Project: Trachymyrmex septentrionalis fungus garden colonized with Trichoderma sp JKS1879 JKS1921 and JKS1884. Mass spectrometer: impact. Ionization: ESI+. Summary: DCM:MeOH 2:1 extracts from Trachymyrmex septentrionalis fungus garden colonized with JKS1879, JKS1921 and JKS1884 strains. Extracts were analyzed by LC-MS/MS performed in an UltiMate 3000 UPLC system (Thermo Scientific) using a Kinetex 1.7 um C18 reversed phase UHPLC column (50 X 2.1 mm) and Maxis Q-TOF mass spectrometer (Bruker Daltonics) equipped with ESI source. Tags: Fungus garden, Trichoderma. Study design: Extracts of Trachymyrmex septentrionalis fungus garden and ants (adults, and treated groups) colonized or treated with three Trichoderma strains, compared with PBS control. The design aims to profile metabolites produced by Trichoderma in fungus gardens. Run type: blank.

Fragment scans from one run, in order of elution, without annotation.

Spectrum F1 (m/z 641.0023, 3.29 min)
602.021, 999
582.021, 180
603.025, 102
539.993, 80
174.131, 64
641.011, 63
285.167, 50
518.003, 50
218.115, 50
601.940, 50
282.192, 49
349.009, 48
255.086, 47
259.081, 46
465.092, 46
130.070, 45
325.239, 45
599.967, 45
348.010, 44
538.020, 43
542.000, 43
541.030, 42
622.046, 41
219.974, 41
338.774, 41
638.255, 39
304.025, 37
333.201, 37

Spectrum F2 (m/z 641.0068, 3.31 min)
602.022, 999
603.037, 83
641.004, 78
604.037, 60
135.009, 54
582.016, 51
540.008, 47
369.178, 42
377.239, 40
159.077, 39
270.970, 39
562.018, 37
336.038, 36
339.096, 35
383.126, 34
405.185, 34
415.230, 34
167.034, 33
371.178, 33
523.043, 33
541.950, 33
542.022, 33
561.972, 33
416.211, 32

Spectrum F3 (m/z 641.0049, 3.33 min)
602.017, 999
603.026, 193
604.019, 67
582.010, 51
622.249, 49
518.007, 47
268.951, 47
344.207, 46
575.049, 45
513.776, 44
474.112, 42
601.924, 42
415.990, 41
511.651, 40
520.004, 40
622.030, 40
293.111, 39
541.004, 39
184.174, 39
437.839, 38
616.240, 37
227.968, 36
230.161, 36
390.110, 34
523.007, 34
492.897, 33

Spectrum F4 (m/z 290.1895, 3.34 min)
202.108, 999
145.053, 155
162.077, 106
285.188, 101
193.138, 98
123.124, 92
202.064, 81
146.053, 77
205.080, 75
245.151, 66
247.094, 64
147.049, 62
284.188, 59
124.125, 58
238.089, 57
173.129, 56
161.065, 55
141.092, 53
146.121, 52
231.098, 51
171.054, 50
102.094, 49
233.073, 49
229.059, 48
203.106, 46
189.166, 45
228.889, 45
260.922, 45

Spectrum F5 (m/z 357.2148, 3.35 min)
216.123, 999
202.109, 469
159.069, 450
99.053, 214
123.123, 181
242.136, 170
203.109, 169
176.100, 135
228.122, 126
217.129, 119
324.215, 107
144.068, 102
143.101, 93
115.045, 77
219.136, 69
140.148, 62
199.179, 59
325.225, 56
166.168, 52
205.119, 49
102.096, 48
156.106, 45
338.151, 43
158.081, 41
259.180, 41
149.100, 41
226.988, 39
223.137, 38

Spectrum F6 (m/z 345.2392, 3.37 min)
114.131, 999
233.164, 310
175.121, 195
271.170, 135
261.158, 134
288.203, 132
227.170, 95
185.107, 87
120.086, 76
305.145, 71
186.106, 70
257.167, 66
115.136, 60
104.071, 59
327.044, 59
262.198, 58
180.098, 55
177.091, 54
225.121, 54
154.088, 53
239.144, 50
285.165, 49
233.084, 46
234.163, 46
237.190, 46
253.895, 46
263.976, 45
116.071, 43

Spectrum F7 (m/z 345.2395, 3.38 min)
114.132, 999
120.085, 217
175.119, 162
233.162, 158
288.210, 129
185.103, 91
234.170, 86
261.157, 72
115.135, 71
271.177, 43
158.096, 35
186.105, 35
202.036, 33
264.149, 32
301.075, 31
142.089, 30
184.978, 30
289.204, 30
293.097, 28
114.108, 28
145.109, 27
233.119, 25
263.083, 25
201.131, 24
302.889, 23
215.137, 23
239.148, 23
149.099, 22

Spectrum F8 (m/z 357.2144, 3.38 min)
216.125, 999
202.110, 575
99.051, 286
159.069, 281
217.128, 193
245.150, 183
123.123, 158
115.045, 126
203.111, 106
324.220, 99
102.095, 96
140.146, 93
341.248, 83
143.093, 70
145.054, 67
242.137, 62
124.125, 53
247.171, 52
250.159, 49
184.105, 47
227.141, 44
355.282, 42
326.229, 41
216.069, 39
126.061, 38
284.179, 38
337.205, 36
250.197, 34

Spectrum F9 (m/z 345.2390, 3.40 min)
114.132, 999
233.165, 348
120.085, 273
175.122, 167
185.107, 84
288.205, 79
261.161, 65
271.177, 58
158.091, 42
239.146, 42
215.034, 41
114.108, 39
115.136, 33
272.186, 32
145.051, 31
262.156, 28
165.089, 26
117.001, 25
114.078, 24
115.120, 23
234.175, 23
193.151, 22
113.986, 22
116.132, 22
103.059, 22
238.120, 22
176.121, 21
273.147, 21

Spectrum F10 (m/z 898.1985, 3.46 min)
277.178, 999
278.183, 227
644.017, 122
278.137, 55
622.026, 40
617.659, 39
493.463, 35
190.052, 34
275.176, 33
679.951, 33
245.120, 30
279.190, 29

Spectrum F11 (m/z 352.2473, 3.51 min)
192.103, 999
114.132, 415
132.086, 137
175.117, 122
193.106, 92
233.167, 82
100.116, 74
185.106, 60
120.086, 54
121.085, 49
261.165, 46
215.142, 42
285.206, 42
115.134, 40
117.070, 39
186.106, 36
146.094, 35
133.108, 32
234.166, 31
187.111, 30
156.110, 29
302.109, 29
139.077, 29
304.053, 28
157.002, 28
213.163, 28
98.093, 27
226.085, 27

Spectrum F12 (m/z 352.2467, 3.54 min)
114.132, 999
233.164, 295
100.118, 215
192.104, 200
175.122, 165
302.218, 115
120.084, 110
185.107, 99
115.137, 82
261.159, 70
132.083, 67
234.169, 46
253.168, 45
101.120, 42
303.220, 33
285.193, 29
128.107, 26
241.197, 23
254.163, 22
286.196, 21
125.071, 21

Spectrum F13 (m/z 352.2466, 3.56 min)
114.132, 999
100.117, 248
233.165, 221
175.121, 161
120.085, 146
302.217, 76
185.102, 72
285.190, 71
261.165, 62
115.136, 51
128.146, 31
234.170, 30
128.111, 29
121.088, 26
158.095, 24
101.121, 21

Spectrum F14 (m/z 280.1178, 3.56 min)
178.053, 999
192.067, 704
234.112, 397
166.051, 156
179.056, 114
191.085, 63
193.078, 60
205.101, 54
163.038, 51
98.978, 46
95.094, 43
251.123, 40
137.065, 36
170.112, 36
235.111, 34
206.014, 33
147.047, 32
166.094, 32
202.113, 32
146.105, 31
261.145, 31
151.052, 30
203.112, 30
173.049, 29

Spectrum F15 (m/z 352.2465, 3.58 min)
114.132, 999
100.117, 275
120.085, 266
233.164, 253
175.121, 154
185.105, 78
302.219, 75
285.193, 65
115.135, 55
101.118, 40
261.159, 30

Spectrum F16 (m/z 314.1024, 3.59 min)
268.097, 999
269.101, 220
105.076, 176
123.048, 53
131.087, 51
312.320, 47
241.086, 43
200.988, 43
156.083, 41
178.027, 40
149.024, 40
280.987, 38
239.060, 36
164.042, 35
206.082, 34
291.001, 34
171.086, 33
143.090, 31
190.048, 31
190.967, 30
196.096, 30
197.058, 29

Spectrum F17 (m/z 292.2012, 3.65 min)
292.200, 999
209.131, 857
218.130, 450
202.106, 350
125.075, 342
208.147, 331
102.098, 228
145.055, 194
124.093, 122
219.132, 113
216.126, 112
126.057, 111
123.120, 105
274.195, 83
159.083, 81
210.127, 75
191.114, 69
159.062, 65
134.079, 60
109.034, 51
107.055, 44
220.135, 44
188.988, 44
259.159, 44
132.049, 43
203.102, 42
209.072, 42
151.082, 41

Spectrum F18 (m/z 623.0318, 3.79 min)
540.006, 999
623.032, 881
477.988, 391
558.016, 342
475.993, 229
393.969, 222
455.986, 210
413.976, 149
415.972, 141
331.953, 115
541.007, 106
351.961, 81
289.943, 72
457.982, 59
333.949, 48
329.957, 46
478.992, 45
290.930, 43
353.956, 43
395.967, 42
352.945, 41
287.948, 41
373.963, 39
291.939, 37
559.023, 37
125.996, 36
311.947, 35
391.975, 34

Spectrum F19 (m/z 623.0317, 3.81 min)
540.007, 999
623.032, 882
477.990, 368
558.017, 296
475.994, 239
393.970, 210
455.988, 209
413.978, 137
415.972, 131
331.953, 122
541.008, 106
351.960, 95
289.944, 83
457.983, 69
290.927, 47
329.958, 44
373.965, 44
395.967, 43
269.938, 43
274.933, 42
287.947, 41
559.016, 40
352.944, 40
349.966, 39
478.989, 38
353.957, 38
245.937, 35
291.940, 35

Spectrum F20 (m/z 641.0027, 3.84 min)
602.027, 999
603.026, 201
542.014, 78
469.081, 59
538.006, 56
415.962, 52
541.030, 49
579.029, 49
603.993, 48
582.007, 47
488.299, 45
464.967, 44
357.245, 43
523.053, 42
509.069, 41
186.107, 40
446.161, 40
231.113, 40
624.252, 40
606.334, 39
624.509, 39
219.140, 38
361.012, 38
116.076, 38
335.196, 38
489.802, 38
290.110, 37
379.243, 37

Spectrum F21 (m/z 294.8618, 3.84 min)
202.108, 999
216.124, 443
123.120, 317
145.055, 203
233.151, 195
159.066, 138
217.129, 133
102.094, 130
147.058, 128
203.108, 119
242.135, 103
143.102, 93
243.133, 93
284.182, 90
293.166, 87
184.099, 87
245.146, 80
140.147, 75
159.119, 72
175.051, 71
220.122, 70
119.090, 62
185.128, 61
230.120, 61
107.092, 60
204.110, 60
193.097, 58
267.898, 57

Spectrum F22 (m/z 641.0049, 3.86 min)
602.029, 999
640.998, 260
603.025, 184
582.007, 149
622.027, 145
239.110, 122
540.012, 119
604.032, 85
619.967, 83
521.986, 80
333.946, 79
366.013, 76
537.984, 76
583.107, 75
264.878, 74
428.125, 72
171.072, 70
311.006, 70
331.952, 70
516.265, 70
203.141, 67
312.002, 66
354.872, 66
364.135, 64
518.008, 64
299.097, 63
391.985, 63
477.971, 63

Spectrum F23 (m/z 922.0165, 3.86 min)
922.019, 999
299.121, 127
622.016, 65
701.856, 63
753.294, 55
410.126, 54
164.928, 53
277.922, 49
407.164, 49
509.149, 49
177.085, 47
334.062, 47
405.186, 45
653.062, 45
392.244, 44
570.230, 44
884.961, 44
299.213, 43
535.070, 43
735.970, 43

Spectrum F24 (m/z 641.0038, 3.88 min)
602.025, 999
603.028, 262
519.995, 108
517.990, 94
406.046, 91
582.019, 91
638.039, 90
455.064, 85
308.901, 84
583.016, 77
213.086, 75
420.842, 75
263.157, 73
291.950, 73
356.836, 70
624.040, 69
376.225, 67
338.205, 63
255.018, 62
432.082, 62
538.025, 62
542.368, 62
219.056, 61
378.957, 61
622.016, 61
241.162, 60
539.994, 60

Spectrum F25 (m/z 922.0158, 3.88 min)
922.011, 999
789.982, 86
306.111, 53
305.174, 52
883.581, 52
582.389, 50
102.094, 50
678.001, 50
172.038, 48
719.854, 47
652.727, 47
622.521, 44
903.276, 44
480.954, 44
903.222, 44
324.027, 43
226.140, 40
579.170, 40

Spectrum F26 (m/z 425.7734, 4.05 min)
268.095, 999
202.107, 142
331.213, 134
266.081, 125
337.200, 116
327.219, 73
284.180, 66
269.100, 66
373.257, 66
384.175, 59
425.769, 59
105.075, 56
229.119, 56
317.117, 56
221.075, 53
406.266, 53
359.244, 52
136.009, 50
248.984, 50
261.095, 48
396.022, 48
387.077, 46
172.033, 45
348.114, 45
272.124, 44
287.979, 44
131.998, 43
278.917, 43

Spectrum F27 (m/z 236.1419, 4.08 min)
142.126, 999
136.055, 452
138.054, 118
137.099, 109
143.130, 85
169.935, 79
135.084, 76
137.060, 69
123.086, 66
139.078, 66
144.136, 66
149.914, 65
172.952, 65
216.137, 61
207.987, 60
123.121, 53

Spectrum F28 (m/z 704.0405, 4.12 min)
644.008, 999
602.022, 339
622.029, 121
645.028, 117
156.186, 81
579.122, 77
298.189, 75
205.048, 72
685.979, 71
563.502, 68
434.868, 65
281.163, 61
379.141, 61
243.951, 60
330.037, 60
501.026, 60
217.090, 59
186.015, 55
231.161, 55
227.038, 54

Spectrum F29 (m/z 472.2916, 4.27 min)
216.124, 999
258.171, 672
371.217, 617
202.109, 603
123.120, 299
331.189, 277
372.218, 213
324.219, 205
159.066, 149
102.097, 126
184.175, 123
242.136, 101
311.109, 101
331.152, 95
99.048, 84
122.109, 80
284.184, 80
162.069, 75
173.141, 73
201.110, 70
170.124, 66
115.042, 65
398.228, 64
217.121, 62
297.060, 61
140.144, 61
211.012, 61
283.028, 61

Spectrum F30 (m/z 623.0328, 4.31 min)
540.006, 999
623.032, 888
477.988, 392
558.017, 351
475.992, 261
393.970, 242
455.987, 173
413.976, 150
415.973, 141
331.953, 126
541.008, 117
351.960, 90
289.944, 73
457.982, 66
353.954, 51
373.964, 51
478.989, 45
395.968, 43
333.951, 43
309.951, 41
290.928, 41
287.950, 40
559.021, 38
291.938, 37
125.996, 36
352.943, 34
311.945, 33
329.959, 33
